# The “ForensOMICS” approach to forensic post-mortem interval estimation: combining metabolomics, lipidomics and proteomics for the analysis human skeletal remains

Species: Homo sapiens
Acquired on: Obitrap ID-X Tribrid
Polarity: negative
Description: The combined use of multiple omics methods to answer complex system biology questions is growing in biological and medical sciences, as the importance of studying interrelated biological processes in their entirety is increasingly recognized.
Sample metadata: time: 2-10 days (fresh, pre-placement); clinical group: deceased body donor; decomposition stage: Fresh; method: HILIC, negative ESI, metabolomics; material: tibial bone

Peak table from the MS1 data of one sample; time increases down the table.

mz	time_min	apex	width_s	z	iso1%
1008.534	7.49	4.9e4	5	1	59
863.657	7.49	4.6e4	8	1	49
781.544	7.49	3.9e4	5	1	56
1115.531	7.49	3.6e4	7	-	-
854.589	7.50	1.3e5	5	1	62
1049.783	7.50	1.1e5	21	-	-
681.529	7.50	8.2e4	6	1	50
951.694	7.50	6.5e4	5	-	-
933.700	7.50	5.8e4	5	-	-
687.430	7.50	4.4e4	58	-	-
509.375	7.53	1.4e5	5	1	26
917.667	7.53	3.8e4	24	-	-
762.455	7.53	3.6e4	26	-	-
491.325	7.53	3.4e4	3	-	-
795.633	7.54	5.1e4	10	1	70
605.334	7.54	4.8e4	14	-	-
917.706	7.54	4.7e4	19	-	-
739.534	7.54	4.3e4	15	-	-
491.315	7.54	4.2e4	8	-	-
952.697	7.54	4.0e4	8	-	-
943.723	7.54	4.0e4	13	-	-
913.676	7.54	4.0e4	16	-	-
1011.762	7.54	3.7e4	19	-	-
929.705	7.54	3.7e4	12	1	71
978.722	7.54	3.5e4	5	-	-
377.243	7.54	3.3e4	23	-	-
751.408	7.54	3.3e4	28	-	-
1039.702	7.54	3.1e4	12	-	-
799.606	7.54	3.0e4	7	-	-
482.331	7.55	1.1e5	28	-	-
560.347	7.55	9.0e4	29	-	-
755.564	7.55	6.4e4	5	1	65
656.883	7.55	4.0e4	29	-	-
968.740	7.55	3.7e4	15	-	-
941.664	7.55	3.0e4	5	1	51
777.459	7.56	4.2e4	5	-	-
777.547	7.56	3.9e4	5	-	-
484.328	7.56	3.9e4	31	-	-
940.698	7.56	3.6e4	10	1	87
869.597	7.57	1.0e5	6	1	64
753.546	7.57	9.0e4	13	1	66
835.590	7.57	7.5e4	5	1	57
606.322	7.57	6.1e4	14	-	-
775.531	7.57	6.0e4	6	1	61
937.583	7.57	3.9e4	5	-	-
944.727	7.57	3.3e4	10	-	-
895.612	7.58	8.2e4	6	1	50
776.957	7.59	5.2e4	6	1	48
570.508	7.59	4.5e4	5	-	-
1012.712	7.59	3.1e4	22	-	-
1089.239	7.60	9.6e4	5	1	102
871.549	7.60	4.0e4	6	-	-
949.693	7.60	3.3e4	12	-	-
933.658	7.60	3.2e4	11	-	-
1091.238	7.61	1.4e5	4	1	64
1116.258	7.61	9.9e4	5	1	81
772.374	7.61	7.0e4	12	-	-
1168.254	7.61	4.0e4	4	1	88
819.595	7.61	3.5e4	12	1	64
976.714	7.61	3.4e4	11	-	-
822.651	7.61	3.3e4	11	-	-
611.381	7.61	3.1e4	45	-	-
713.413	7.61	3.0e4	23	-	-
803.562	7.62	1.4e5	5	-	-
994.758	7.62	4.7e4	24	-	-
809.572	7.62	4.6e4	9	1	73
944.685	7.62	4.0e4	19	-	-
730.328	7.62	3.9e4	11	-	-
844.413	7.62	3.6e4	9	-	-
841.570	7.62	3.3e4	16	-	-
681.503	7.62	3.2e4	6	-	-
1043.698	7.62	3.2e4	29	-	-
771.551	7.62	3.1e4	4	-	-
700.444	7.62	3.0e4	29	-	-
1025.744	7.62	3.0e4	4	-	-
923.634	7.62	3.0e4	6	-	-
483.326	7.63	1.0e5	32	-	-
921.627	7.63	6.7e4	6	-	-
801.547	7.63	6.6e4	5	1	63
631.345	7.63	4.8e4	7	1	39
793.543	7.63	4.1e4	5	-	-
869.535	7.63	3.1e4	5	-	-
543.440	7.63	3.1e4	9	-	-
807.559	7.64	8.0e4	6	1	56
897.565	7.64	5.2e4	9	-	-
915.652	7.64	5.2e4	9	1	62
599.327	7.64	4.3e4	25	-	-
934.705	7.64	3.6e4	11	-	-
899.624	7.64	3.2e4	8	-	-
757.559	7.64	3.0e4	10	1	76
1021.712	7.64	3.0e4	8	-	-
445.258	7.65	1.1e5	71	-	-
517.298	7.65	6.1e4	27	-	-
766.536	7.65	4.6e4	5	-	-
874.610	7.65	4.4e4	13	1	74
441.279	7.65	4.1e4	24	-	-
865.584	7.65	4.1e4	7	1	66
1093.864	7.65	3.8e4	5	-	-
673.391	7.65	3.6e4	18	-	-
877.551	7.65	3.6e4	12	1	69
601.376	7.65	3.3e4	26	-	-
727.387	7.66	5.2e4	30	-	-
819.556	7.66	4.7e4	5	-	-
966.560	7.66	4.6e4	8	-	-
820.559	7.66	4.2e4	6	-	-
891.548	7.66	4.0e4	7	-	-
808.635	7.66	3.2e4	5	-	-
651.368	7.66	3.2e4	30	-	-
608.319	7.66	3.0e4	15	-	-
898.574	7.67	1.4e5	6	1	49
955.719	7.67	9.9e4	6	1	55
824.588	7.67	3.5e4	2	-	-
954.691	7.67	3.3e4	11	-	-
755.543	7.67	3.1e4	6	-	-
923.581	7.68	5.0e4	3	-	-
653.479	7.68	4.6e4	5	-	-
1041.776	7.68	4.5e4	8	-	-
590.489	7.68	4.3e4	4	-	-
859.663	7.68	4.0e4	7	1	52
708.612	7.68	3.8e4	2	-	-
797.398	7.68	3.6e4	15	-	-
885.671	7.68	3.5e4	8	-	-
823.545	7.68	3.4e4	5	-	-
580.493	7.69	1.2e5	5	-	-
855.594	7.69	1.1e5	6	-	-
625.550	7.69	5.0e4	5	-	-
570.464	7.69	4.0e4	3	-	-
965.552	7.69	3.9e4	8	-	-
833.574	7.70	1.0e5	6	1	61
809.607	7.70	4.8e4	18	-	-
941.667	7.71	6.4e4	9	1	65
977.715	7.71	4.2e4	10	-	-
749.578	7.72	1.1e5	6	-	-
833.649	7.72	9.9e4	6	1	77
970.701	7.72	7.9e4	19	-	-
581.497	7.72	6.8e4	5	-	-
759.574	7.72	5.6e4	11	-	-
959.717	7.72	5.5e4	12	-	-
721.561	7.72	4.8e4	6	-	-
492.897	7.72	4.4e4	14	-	-
379.920	7.72	3.4e4	45	-	-
694.491	7.73	1.3e5	7	1	55
700.492	7.73	8.6e4	6	-	-
620.536	7.73	5.0e4	6	-	-
610.504	7.73	3.1e4	6	-	-
586.503	7.74	1.3e5	4	-	-
690.532	7.74	9.5e4	7	-	-
583.467	7.74	9.4e4	5	-	-
785.590	7.74	6.9e4	6	1	50
587.515	7.74	6.5e4	2	-	-
734.522	7.74	5.5e4	6	-	-
579.546	7.74	5.3e4	6	-	-
1068.797	7.74	4.5e4	13	-	-
869.669	7.74	3.9e4	7	-	-
620.463	7.74	3.5e4	6	-	-
394.890	7.74	3.4e4	5	-	-
700.444	7.74	3.4e4	13	-	-
724.440	7.74	3.1e4	6	-	-
568.628	7.74	3.0e4	5	-	-
595.485	7.75	1.4e5	7	1	45
640.466	7.75	9.8e4	5	1	41
920.710	7.75	5.7e4	5	-	-
813.622	7.75	5.2e4	8	-	-
608.502	7.75	4.5e4	5	-	-
772.592	7.77	1.3e5	5	-	-
889.672	7.77	2.9e4	5	-	-
896.688	7.78	5.9e4	7	-	-
690.390	7.78	4.6e4	31	-	-
1041.776	7.78	4.5e4	3	-	-
780.824	7.78	4.4e4	12	-	-
767.578	7.78	4.3e4	6	-	-
570.510	7.78	3.7e4	4	-	-
370.885	7.78	3.3e4	18	-	-
384.872	7.78	3.0e4	3	-	-
969.698	7.79	1.2e5	22	-	-
935.716	7.79	3.8e4	7	1	78
695.544	7.79	3.2e4	5	-	-
841.567	7.79	3.1e4	9	-	-
395.907	7.79	3.1e4	29	-	-
981.571	7.79	3.0e4	5	-	-
938.696	7.80	1.2e5	35	-	-
913.586	7.80	7.8e4	5	1	52
679.494	7.80	5.2e4	11	-	-
1051.798	7.80	4.9e4	26	-	-
907.566	7.80	4.8e4	6	1	65
682.503	7.80	3.7e4	9	-	-
783.576	7.80	3.4e4	11	-	-
742.537	7.81	4.6e4	6	1	39
488.322	7.81	3.3e4	12	-	-
924.585	7.81	3.0e4	4	-	-
721.410	7.82	3.6e4	13	-	-
850.607	7.82	3.0e4	8	-	-
873.667	7.83	1.4e5	7	-	-
861.606	7.83	1.0e5	6	1	54
993.687	7.83	3.4e4	41	-	-
755.542	7.83	3.2e4	8	-	-
421.279	7.83	3.1e4	10	-	-
482.331	7.84	8.2e4	8	-	-
823.585	7.84	4.2e4	6	-	-
535.384	7.84	3.9e4	8	-	-
